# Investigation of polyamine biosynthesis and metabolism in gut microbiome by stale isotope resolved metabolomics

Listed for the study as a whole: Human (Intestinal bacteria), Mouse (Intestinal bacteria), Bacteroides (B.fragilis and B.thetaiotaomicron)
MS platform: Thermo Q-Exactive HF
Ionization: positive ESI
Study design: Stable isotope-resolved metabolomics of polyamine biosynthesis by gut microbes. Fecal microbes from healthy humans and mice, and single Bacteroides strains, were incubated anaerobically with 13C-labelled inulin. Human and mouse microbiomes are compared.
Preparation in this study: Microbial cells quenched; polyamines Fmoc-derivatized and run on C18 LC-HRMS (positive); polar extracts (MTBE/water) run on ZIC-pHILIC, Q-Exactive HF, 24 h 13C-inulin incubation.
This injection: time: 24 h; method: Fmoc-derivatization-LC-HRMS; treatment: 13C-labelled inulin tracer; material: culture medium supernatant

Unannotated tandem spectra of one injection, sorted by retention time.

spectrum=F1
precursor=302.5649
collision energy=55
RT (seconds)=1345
Peak m/z | Height
202.8538 | 768
123.3162 | 860
85.2931 | 783
84.3277 | 871
82.5079 | 828
71.7621 | 803
61.1685 | 1000
//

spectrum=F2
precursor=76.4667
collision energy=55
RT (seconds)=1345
Peak m/z | Height
62.1550 | 1000
61.3700 | 934
//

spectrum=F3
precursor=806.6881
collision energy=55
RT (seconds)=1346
Peak m/z | Height
735.2733 | 914
679.9749 | 963
336.4843 | 1000
242.3110 | 817
197.6987 | 804
62.7344 | 770
//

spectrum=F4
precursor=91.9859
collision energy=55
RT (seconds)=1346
Peak m/z | Height
74.0678 | 1000
64.3670 | 888
63.4677 | 872
60.5756 | 847
55.9869 | 752
52.1815 | 803
51.9999 | 788
//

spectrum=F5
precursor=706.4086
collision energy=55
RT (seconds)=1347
Peak m/z | Height
580.2126 | 993
496.1095 | 980
295.0715 | 1000
205.8965 | 897
75.9554 | 938
//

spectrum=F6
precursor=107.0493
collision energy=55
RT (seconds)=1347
Peak m/z | Height
95.3924 | 1000
80.8037 | 952
75.2214 | 995
53.5943 | 868
//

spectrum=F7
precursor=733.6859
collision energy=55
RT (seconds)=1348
Peak m/z | Height
359.4498 | 1000
226.3908 | 933
204.6441 | 828
189.3625 | 958
95.7418 | 880
58.3826 | 779
57.3966 | 836
56.4072 | 732
54.4277 | 688
53.9751 | 776
//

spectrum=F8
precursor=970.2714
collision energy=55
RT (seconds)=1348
Peak m/z | Height
354.3870 | 1000
149.1249 | 792
116.9113 | 744
91.0338 | 891
88.9879 | 656
70.9324 | 762
//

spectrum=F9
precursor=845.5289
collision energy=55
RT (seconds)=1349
Peak m/z | Height
354.3925 | 897
225.8649 | 907
196.0391 | 1000
86.9819 | 843
//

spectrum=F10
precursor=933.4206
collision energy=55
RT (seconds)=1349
Peak m/z | Height
466.2533 | 1000
252.8204 | 1000
156.9748 | 991
90.0513 | 945
//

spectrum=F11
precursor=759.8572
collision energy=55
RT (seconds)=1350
Peak m/z | Height
754.7792 | 1000
646.6736 | 744
474.4080 | 720
411.0430 | 901
222.1906 | 909
56.0753 | 524
//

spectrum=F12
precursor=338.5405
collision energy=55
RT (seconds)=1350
Peak m/z | Height
257.4079 | 874
229.8024 | 1000
189.6159 | 838
165.5285 | 977
163.1603 | 985
154.6376 | 991
110.3881 | 845
95.6758 | 858
90.8801 | 845
86.5628 | 991
83.8453 | 903
69.4661 | 826
65.6396 | 908
53.5700 | 779
//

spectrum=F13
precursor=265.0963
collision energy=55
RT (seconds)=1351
Peak m/z | Height
208.5383 | 1000
197.2196 | 757
179.3917 | 778
178.7089 | 839
71.6633 | 739
62.0255 | 696
54.1178 | 643
53.1899 | 749
53.1350 | 605
//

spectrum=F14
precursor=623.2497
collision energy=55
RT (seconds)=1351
Peak m/z | Height
612.4919 | 1000
301.0872 | 938
147.0663 | 841
54.9970 | 694
50.9429 | 743
//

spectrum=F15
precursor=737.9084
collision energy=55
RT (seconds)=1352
Peak m/z | Height
404.6895 | 1000
312.0789 | 738
267.7613 | 849
136.1771 | 732
71.8979 | 799
//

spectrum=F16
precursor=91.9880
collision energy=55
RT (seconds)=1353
Peak m/z | Height
80.5934 | 823
80.5401 | 1000
78.4263 | 740
76.3428 | 747
53.6813 | 770
//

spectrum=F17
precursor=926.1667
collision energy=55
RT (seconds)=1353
Peak m/z | Height
918.9161 | 978
708.6741 | 943
657.9873 | 875
598.9813 | 916
485.4053 | 1000
433.1411 | 979
316.0225 | 832
170.2148 | 803
//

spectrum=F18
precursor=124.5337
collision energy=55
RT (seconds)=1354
Peak m/z | Height
73.2058 | 1000
63.4507 | 812
61.9172 | 934
53.7616 | 803
//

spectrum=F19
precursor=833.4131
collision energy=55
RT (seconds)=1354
Peak m/z | Height
568.1722 | 1000
266.7838 | 958
201.8771 | 913
179.1417 | 899
//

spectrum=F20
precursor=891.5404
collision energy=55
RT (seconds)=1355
Peak m/z | Height
815.9113 | 1000
704.0081 | 849
508.9306 | 898
498.2221 | 893
138.9801 | 917
//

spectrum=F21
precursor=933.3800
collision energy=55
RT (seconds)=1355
Peak m/z | Height
617.4008 | 859
523.4109 | 909
470.6787 | 875
407.6323 | 888
391.5613 | 998
114.4005 | 852
87.4898 | 1000
82.3663 | 725
//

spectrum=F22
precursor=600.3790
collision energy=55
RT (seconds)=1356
Peak m/z | Height
205.4331 | 976
122.0239 | 930
108.6806 | 961
75.3199 | 1000
68.3697 | 885
57.7182 | 945
//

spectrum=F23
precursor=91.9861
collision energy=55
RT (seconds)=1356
Peak m/z | Height
55.9835 | 860
54.0859 | 1000
//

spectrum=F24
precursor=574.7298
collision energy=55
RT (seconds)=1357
Peak m/z | Height
388.2968 | 892
239.8578 | 1000
217.0247 | 862
162.1550 | 731
113.0297 | 815
//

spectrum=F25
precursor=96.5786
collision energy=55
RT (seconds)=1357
Peak m/z | Height
86.4711 | 1000
63.1855 | 762
53.3861 | 798
50.5581 | 753
//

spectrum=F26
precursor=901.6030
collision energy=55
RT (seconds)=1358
Peak m/z | Height
483.1277 | 928
352.9962 | 1000
251.8447 | 898
99.9443 | 887
//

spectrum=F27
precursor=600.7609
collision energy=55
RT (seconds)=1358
Peak m/z | Height
389.2182 | 1000
129.3981 | 864
109.9939 | 959
88.1976 | 797
84.8577 | 878
84.8199 | 841
71.6045 | 685
63.8794 | 824
56.7160 | 690
52.0665 | 678
//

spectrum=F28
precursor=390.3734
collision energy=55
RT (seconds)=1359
Peak m/z | Height
209.0338 | 1000
197.8200 | 772
119.9847 | 964
106.0823 | 853
86.9212 | 742
//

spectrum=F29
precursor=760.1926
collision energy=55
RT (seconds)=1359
Peak m/z | Height
542.2603 | 1000
111.9555 | 747
72.9433 | 905
55.9356 | 656
//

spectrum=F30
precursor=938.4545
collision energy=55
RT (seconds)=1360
Peak m/z | Height
892.1628 | 1000
237.3126 | 988
188.7745 | 888
94.0565 | 912
73.2018 | 801
//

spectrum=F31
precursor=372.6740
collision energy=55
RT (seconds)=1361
Peak m/z | Height
351.7271 | 895
332.6697 | 996
145.0732 | 1000
126.0932 | 917
//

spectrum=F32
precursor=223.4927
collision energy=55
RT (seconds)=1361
Peak m/z | Height
142.0957 | 919
130.1637 | 1000
96.0722 | 939
63.0290 | 786
58.9018 | 785
//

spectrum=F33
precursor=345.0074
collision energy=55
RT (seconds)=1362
Peak m/z | Height
304.8615 | 918
299.7943 | 1000
114.5610 | 984
98.6023 | 825
86.0227 | 787
83.2441 | 733
//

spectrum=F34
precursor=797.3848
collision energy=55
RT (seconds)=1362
Peak m/z | Height
644.9319 | 887
319.8622 | 1000
218.0663 | 775
143.9398 | 750
113.1162 | 724
86.0697 | 710
//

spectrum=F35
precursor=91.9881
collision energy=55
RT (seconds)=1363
Peak m/z | Height
87.6486 | 995
83.1445 | 930
67.5843 | 862
62.3652 | 876
54.5655 | 1000
50.5046 | 768
//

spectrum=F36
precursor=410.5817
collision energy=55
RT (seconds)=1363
Peak m/z | Height
370.1097 | 832
366.9889 | 1000
228.9783 | 878
161.8092 | 918
95.1298 | 879
//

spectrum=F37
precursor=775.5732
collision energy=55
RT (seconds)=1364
Peak m/z | Height
645.6088 | 1000
128.3045 | 647
125.4906 | 856
102.4472 | 676
92.5332 | 632
89.8409 | 717
80.0667 | 697
60.4560 | 626
59.3879 | 642
58.7459 | 580
//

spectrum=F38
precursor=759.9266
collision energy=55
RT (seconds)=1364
Peak m/z | Height
640.2027 | 1000
510.4115 | 964
445.0071 | 808
230.9787 | 926
138.9889 | 734
57.9023 | 666
//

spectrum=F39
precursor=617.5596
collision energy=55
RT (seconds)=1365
Peak m/z | Height
503.8986 | 1000
424.2059 | 900
365.7731 | 905
313.3641 | 953
160.0151 | 985
//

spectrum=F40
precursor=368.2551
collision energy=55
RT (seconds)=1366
Peak m/z | Height
356.3781 | 923
320.7552 | 1000
190.0941 | 798
112.0693 | 719
//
